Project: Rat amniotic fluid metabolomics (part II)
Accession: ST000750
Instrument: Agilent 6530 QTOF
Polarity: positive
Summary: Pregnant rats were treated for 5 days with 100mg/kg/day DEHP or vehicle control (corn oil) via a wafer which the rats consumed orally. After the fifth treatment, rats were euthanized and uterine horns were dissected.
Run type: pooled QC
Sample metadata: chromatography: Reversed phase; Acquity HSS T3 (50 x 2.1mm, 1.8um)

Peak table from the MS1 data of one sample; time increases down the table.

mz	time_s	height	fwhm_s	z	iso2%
470.729	1461	1.9e3	5	2	-
591.264	1461	5.7e3	8	1	-
874.512	1461	3.9e3	4	-	-
865.518	1461	3.4e3	6	-	-
876.475	1461	3.1e3	6	1	-
870.513	1461	2.0e3	6	1	-
577.285	1462	2.4e3	9	1	-
815.533	1462	1.9e3	4	-	-
742.538	1462	8.9e3	5	1	-
379.755	1462	3.9e3	5	2	-
844.526	1462	2.1e3	6	-	-
414.751	1462	2.0e3	6	2	-
792.550	1463	9.6e3	5	2	-
789.543	1463	9.0e3	4	2	-
750.588	1463	8.6e3	4	1	-
720.556	1463	5.5e3	5	1	19
479.334	1463	5.2e3	8	-	-
793.551	1463	5.0e3	6	1	-
824.033	1463	2.6e3	6	2	-
800.527	1463	2.0e3	6	-	-
923.012	1463	1.9e3	97	-	-
127.957	1463	7.5e3	4	-	-
798.528	1463	3.5e3	5	2	-
435.769	1463	2.8e3	6	-	-
753.587	1463	2.4e3	7	-	-
854.563	1464	8.1e3	6	1	-
842.524	1464	8.0e3	5	1	-
777.544	1464	6.7e3	4	2	-
860.499	1464	5.9e3	5	1	-
422.288	1464	5.2e3	5	-	-
833.573	1464	3.2e3	12	-	-
422.784	1464	3.1e3	5	-	-
851.500	1464	2.0e3	4	-	-
796.531	1464	1.9e3	7	-	-
407.748	1464	6.6e3	5	2	-
337.169	1464	5.0e3	6	1	-
450.741	1464	3.3e3	6	2	-
408.750	1464	3.0e3	5	2	-
786.531	1464	3.0e3	4	2	-
400.762	1464	2.5e3	6	-	-
838.513	1465	9.7e3	6	1	53
463.744	1465	5.4e3	6	1	-
805.043	1465	2.4e3	3	-	-
385.281	1465	2.1e3	8	-	-
185.108	1466	4.8e3	5	-	-
182.970	1467	4.1e3	145	-	-
806.059	1467	2.8e3	5	-	-
945.750	1467	2.1e3	16	-	-
814.573	1467	2.4e3	3	-	-
488.750	1467	2.0e3	6	-	-
402.748	1468	9.4e3	4	2	-
766.538	1468	7.6e3	4	1	-
788.525	1468	4.2e3	5	-	-
892.532	1468	2.6e3	6	1	-
432.756	1468	2.5e3	5	2	-
272.944	1468	2.3e3	6	-	-
128.977	1468	2.1e3	8	-	-
304.944	1468	2.0e3	7	-	-
867.688	1468	1.9e3	5	-	-
880.570	1468	1.9e3	9	-	-
898.554	1468	6.2e3	5	1	-
888.528	1468	5.4e3	6	1	49
826.616	1468	4.6e3	2	-	-
144.976	1468	4.5e3	5	-	-
714.542	1468	3.6e3	5	1	-
290.931	1468	2.2e3	8	-	-
159.000	1468	2.1e3	5	-	-
170.991	1468	2.0e3	17	-	-
692.559	1468	1.9e3	5	1	-
144.979	1469	4.8e3	5	-	-
504.346	1469	3.6e3	9	1	-
910.527	1469	2.5e3	19	-	-
178.949	1469	2.2e3	8	-	-
167.067	1470	4.6e3	4	-	-
392.763	1470	3.8e3	6	-	-
768.554	1470	9.2e3	10	-	-
146.956	1470	3.1e3	9	-	-
168.016	1470	1.9e3	33	-	-
451.376	1470	1.9e3	4	-	-
881.737	1471	5.4e3	3	1	-
746.568	1471	5.4e3	5	1	-
445.367	1471	4.1e3	5	1	28
770.519	1471	1.1e4	5	1	17
127.956	1471	8.4e3	9	-	-
185.108	1471	5.2e3	7	-	-
786.566	1471	4.6e3	3	-	-
515.373	1471	3.5e3	5	1	-
790.570	1471	2.6e3	4	-	-
485.360	1471	2.6e3	7	1	-
497.395	1472	6.0e3	4	1	-
812.554	1472	4.3e3	9	-	-
92.967	1472	2.1e3	12	-	-
214.984	1473	2.5e3	35	-	-
112.006	1473	2.2e3	189	-	-
128.979	1474	2.4e3	7	-	-
846.752	1474	1.9e3	9	-	-
586.519	1475	2.5e3	3	1	-
422.248	1475	3.4e3	4	2	-
813.561	1475	2.9e3	8	-	-
804.053	1475	2.1e3	6	-	-
769.611	1476	5.9e3	8	-	-
821.577	1476	5.7e3	4	1	-
750.575	1476	5.2e3	2	2	-
874.553	1476	4.9e3	8	1	-
427.259	1476	4.8e3	4	2	-
811.555	1476	4.0e3	5	-	-
907.772	1476	3.7e3	13	1	51
864.527	1476	3.6e3	9	1	-
393.746	1476	3.5e3	3	-	-
777.069	1476	3.4e3	3	2	-
899.711	1476	2.8e3	14	-	-
414.779	1476	2.5e3	4	2	-
816.058	1476	2.4e3	3	-	-
909.544	1476	2.3e3	34	-	-
402.763	1476	9.6e3	3	2	-
797.661	1476	8.7e3	9	-	-
752.598	1476	8.2e3	4	-	-
718.577	1476	7.5e3	5	1	19
877.725	1476	7.3e3	14	1	23
927.742	1476	7.1e3	14	1	27
747.040	1476	4.5e3	3	1	-
901.725	1476	4.4e3	14	1	34
810.588	1476	4.3e3	3	-	-
378.766	1476	4.3e3	5	-	-
849.688	1476	3.6e3	13	1	-
467.207	1476	3.5e3	4	-	-
709.554	1476	2.9e3	15	1	33
868.536	1476	2.8e3	6	1	51
865.723	1476	2.6e3	8	1	62
833.572	1476	2.5e3	5	-	-
837.687	1476	2.4e3	7	1	-
854.707	1476	2.3e3	14	-	-
803.574	1476	2.0e3	8	-	-
823.553	1476	2.0e3	4	-	-
884.776	1476	2.0e3	3	-	-
939.765	1476	1.9e3	14	1	-
360.324	1477	4.3e3	11	1	-
786.031	1477	4.1e3	3	1	-
774.030	1477	3.4e3	6	-	-
762.487	1477	3.1e3	4	1	-
764.540	1477	2.8e3	4	1	-
888.527	1477	2.8e3	5	-	-
899.554	1477	2.0e3	4	-	-
447.362	1477	1.9e3	4	-	-
407.327	1477	4.1e3	2	1	-
834.599	1477	4.1e3	5	1	-
436.778	1477	2.6e3	7	2	-
925.728	1477	2.6e3	12	1	-
477.393	1477	2.4e3	3	-	-
875.707	1477	2.3e3	6	1	-
417.773	1477	2.3e3	6	2	-
856.580	1478	6.6e3	11	1	-
415.770	1478	3.4e3	10	-	-
883.771	1478	2.2e3	13	-	-
406.750	1479	7.3e3	5	2	-
778.550	1479	2.3e3	7	2	-
829.626	1479	9.8e3	5	-	-
792.591	1479	6.8e3	4	1	-
773.536	1479	4.3e3	6	-	-
105.474	1479	1.9e3	88	-	-
577.285	1480	3.3e3	6	1	-
812.516	1480	2.6e3	3	1	-
819.540	1480	5.9e3	4	-	-
754.563	1480	5.9e3	4	-	-
591.264	1480	5.0e3	5	1	-
787.540	1480	4.3e3	3	2	-
826.511	1480	4.1e3	5	-	-
782.546	1480	4.1e3	3	-	-
423.295	1480	3.9e3	6	-	-
416.272	1480	2.5e3	10	2	-
783.032	1480	2.3e3	4	1	-
819.031	1480	2.0e3	6	1	-
754.043	1481	8.5e3	4	1	-
764.549	1481	3.2e3	5	-	-
395.750	1481	9.0e3	7	2	-
836.500	1481	6.8e3	5	1	-
762.529	1481	5.5e3	3	2	-
396.748	1481	5.2e3	5	2	-
438.742	1481	3.1e3	5	2	-
354.197	1481	3.0e3	5	1	54
446.728	1481	2.4e3	7	-	-
821.536	1481	2.2e3	3	2	-
451.742	1482	4.3e3	8	1	-
886.516	1482	2.7e3	7	-	-
388.758	1482	2.0e3	7	-	-
144.977	1482	4.1e3	9	-	-
178.951	1482	2.0e3	7	-	-
127.964	1483	8.5e3	6	-	-
794.569	1483	4.9e3	12	1	-
911.497	1483	1.9e3	6	-	-
127.980	1483	5.6e3	8	-	-
782.057	1483	2.1e3	9	-	-
272.945	1483	2.1e3	5	-	-
797.656	1484	3.2e3	5	-	-
878.727	1484	2.3e3	6	-	-
170.990	1484	2.2e3	11	-	-
928.748	1484	2.1e3	5	-	-
295.195	1484	2.0e3	16	-	-
853.713	1484	3.0e3	5	1	-
834.590	1484	2.8e3	6	-	-
838.517	1484	2.0e3	3	-	-
772.536	1485	7.0e3	7	1	-
816.549	1485	3.0e3	4	-	-
146.957	1485	3.0e3	89	-	-
750.546	1485	1.0e4	5	1	18
394.750	1485	9.9e3	4	2	-
127.957	1485	7.8e3	13	-	-
412.767	1485	2.9e3	4	2	-
858.561	1485	2.2e3	5	1	-
425.273	1485	1.9e3	6	-	-
403.772	1486	8.9e3	5	2	-
483.381	1486	2.2e3	4	-	-
770.058	1486	3.1e3	6	-	-
398.287	1486	2.5e3	4	-	-
161.972	1486	1.9e3	18	-	-
848.537	1486	1.9e3	12	-	-
766.571	1487	7.2e3	9	1	-
378.749	1487	3.1e3	5	2	-
718.544	1487	3.0e3	4	1	-
818.570	1487	2.3e3	5	-	-
744.591	1488	3.0e3	8	1	-
836.515	1488	2.6e3	5	1	-
852.526	1488	4.6e3	9	-	-
391.779	1488	3.2e3	6	2	-
809.045	1488	2.9e3	6	1	-
788.545	1489	9.2e3	5	2	-
408.757	1489	6.5e3	6	2	-
464.749	1489	6.1e3	7	2	-
813.552	1489	6.0e3	4	2	-
843.533	1489	3.8e3	9	-	-
401.767	1489	3.7e3	6	2	-
835.533	1489	3.1e3	3	-	-
409.756	1489	3.1e3	6	2	-
847.539	1489	2.6e3	4	2	-
459.735	1489	2.5e3	8	2	-
853.512	1489	2.7e3	5	-	-
407.758	1489	2.5e3	4	2	-
804.561	1489	2.4e3	16	2	-
839.529	1489	2.0e3	8	2	-
548.026	1489	2.0e3	5	3	-
831.541	1489	2.0e3	6	-	-
339.185	1490	7.8e3	6	1	40
862.513	1490	7.8e3	7	1	64
451.749	1490	6.0e3	7	2	-
854.494	1490	3.6e3	7	1	-
798.547	1490	3.0e3	7	-	-
912.520	1490	2.7e3	8	1	-
809.547	1490	2.6e3	5	2	-
902.509	1490	1.9e3	10	1	71
936.508	1491	2.8e3	13	1	-
800.560	1491	2.0e3	2	-	-
833.590	1492	6.1e3	10	-	-
769.587	1492	2.8e3	5	-	-
756.585	1492	9.2e3	4	1	-
733.622	1492	8.6e3	5	-	-
386.780	1492	5.2e3	4	2	-
793.564	1492	2.0e3	7	-	-
386.288	1493	8.0e3	5	-	-
800.072	1493	2.2e3	6	-	-
309.206	1493	2.0e3	11	-	-
805.612	1493	5.1e3	6	-	-
828.693	1493	3.7e3	3	-	-
806.601	1493	3.6e3	4	-	-
425.769	1493	3.3e3	5	1	-
820.074	1493	2.9e3	5	2	-
884.565	1493	2.1e3	6	-	-
817.068	1493	2.0e3	5	-	-
416.780	1494	9.4e3	5	2	-
855.633	1494	6.3e3	5	-	-
436.305	1494	3.1e3	5	-	-
411.296	1494	2.5e3	5	-	-
916.539	1494	2.4e3	4	-	-
229.944	1494	2.2e3	58	-	-
835.598	1494	1.0e4	10	-	-
924.573	1494	3.9e3	5	-	-
914.542	1494	3.4e3	6	-	-
415.760	1494	3.1e3	3	2	-
587.465	1494	2.5e3	6	1	-
797.649	1494	2.0e3	8	-	-
918.543	1494	1.9e3	10	-	-
750.546	1495	3.3e3	5	1	-
925.557	1495	3.2e3	4	-	-
857.064	1495	2.3e3	3	-	-
144.977	1495	4.6e3	29	-	-
637.479	1495	3.8e3	5	1	-
800.665	1495	2.2e3	4	-	-
295.196	1495	2.2e3	6	-	-
754.572	1495	2.2e3	6	-	-
272.945	1495	2.1e3	10	-	-
290.934	1495	2.0e3	4	-	-
127.965	1496	8.2e3	6	-	-
852.711	1496	4.9e3	8	-	-
877.721	1496	3.9e3	7	-	-
925.723	1496	3.2e3	7	1	-
927.738	1496	2.9e3	8	1	-
767.587	1496	2.1e3	5	-	-
827.709	1496	8.3e3	7	1	-
875.710	1496	5.0e3	6	1	-
685.553	1496	4.3e3	6	-	-
391.758	1496	2.6e3	4	-	-
901.717	1496	2.4e3	7	1	-
170.988	1496	1.9e3	7	-	-
744.560	1497	2.7e3	11	-	-
360.324	1497	2.2e3	7	-	-
792.578	1497	4.6e3	3	1	-
831.626	1497	2.0e3	2	-	-
504.346	1498	3.1e3	6	1	-
383.369	1498	2.6e3	4	1	-
807.562	1498	2.7e3	7	2	-
404.767	1498	2.4e3	4	-	-
806.532	1498	2.3e3	3	-	-
790.538	1499	9.2e3	5	1	-
809.052	1499	5.1e3	5	1	-
905.506	1499	2.0e3	6	1	-
863.564	1500	4.3e3	3	2	-
836.593	1500	2.7e3	5	-	-
903.524	1500	2.3e3	9	-	-
986.516	1500	2.2e3	11	-	-
819.556	1500	2.0e3	3	-	-
872.549	1500	1.9e3	16	-	-
894.552	1500	1.0e4	6	1	21
433.764	1500	6.7e3	6	2	-
476.758	1500	3.7e3	6	2	-
884.532	1500	3.6e3	6	-	-
858.573	1500	2.8e3	3	-	-
831.588	1500	2.8e3	3	-	-
848.558	1500	2.6e3	6	1	-
895.047	1500	2.1e3	4	-	-
859.053	1500	1.9e3	5	2	-
838.558	1501	6.8e3	4	2	-
912.527	1501	6.7e3	7	1	63
361.168	1501	6.4e3	6	1	46
619.294	1501	5.3e3	10	1	-
489.757	1501	5.3e3	6	2	-
740.557	1501	3.9e3	6	1	-
902.533	1501	3.7e3	7	-	-
885.544	1501	3.3e3	8	-	-
904.500	1501	2.8e3	4	-	-
605.317	1501	2.6e3	10	1	-
718.577	1501	2.6e3	6	1	-
426.775	1501	2.5e3	7	-	-
434.764	1501	3.8e3	5	2	-
770.572	1501	3.1e3	7	1	-
484.745	1501	2.0e3	6	-	-
886.536	1502	2.4e3	9	1	-
852.065	1502	2.1e3	7	-	-
817.578	1502	6.4e3	7	2	-
826.558	1502	3.4e3	8	2	-
191.022	1502	2.0e3	32	-	-
820.584	1503	8.7e3	7	2	-
778.618	1503	7.8e3	4	-	-
464.757	1504	2.7e3	6	2	-
893.550	1504	2.1e3	3	-	-
792.586	1504	2.0e3	6	1	-
866.543	1504	9.6e3	6	1	52
870.556	1504	5.5e3	6	1	-
337.170	1504	4.6e3	5	-	-
421.765	1504	4.4e3	5	-	-
888.529	1504	4.3e3	6	1	-
878.546	1504	3.4e3	7	-	-
814.563	1504	2.5e3	5	2	-
422.765	1504	2.4e3	6	2	-
880.504	1504	2.2e3	4	-	-
876.573	1505	1.1e4	6	1	-
805.576	1505	5.3e3	4	2	-
588.533	1505	5.1e3	5	1	-
477.757	1505	3.8e3	7	2	-
860.553	1505	2.9e3	5	1	-
339.170	1505	2.1e3	5	-	-
211.933	1505	2.0e3	10	-	-
472.745	1505	2.0e3	6	2	-
128.982	1505	1.9e3	3	-	-
127.981	1506	6.1e3	9	-	-
831.633	1506	6.0e3	8	-	-
424.305	1506	3.7e3	7	-	-
962.525	1506	2.7e3	10	1	44
214.986	1507	2.3e3	23	-	-
858.597	1507	9.4e3	7	1	27
836.617	1507	4.5e3	5	-	-
837.634	1508	2.4e3	6	-	-
437.785	1508	3.4e3	8	2	-
866.721	1508	2.1e3	6	-	-
370.749	1509	5.8e3	6	2	-
702.543	1509	5.7e3	6	1	16
637.481	1509	3.1e3	6	1	-
395.224	1509	2.1e3	20	-	-
720.590	1510	1.0e4	6	1	16
395.756	1510	6.0e3	5	2	-
752.559	1510	5.4e3	5	1	24
804.623	1510	4.3e3	6	1	-
429.373	1510	4.0e3	7	1	-
766.570	1510	3.6e3	7	1	-
724.528	1510	2.6e3	5	1	-
379.772	1510	8.3e3	5	2	-
539.407	1510	2.6e3	11	1	-
211.932	1511	2.3e3	5	-	-
947.762	1511	2.0e3	101	-	-
797.632	1511	1.9e3	9	-	-
897.731	1511	1.9e3	16	-	-
185.110	1511	5.3e3	35	-	-
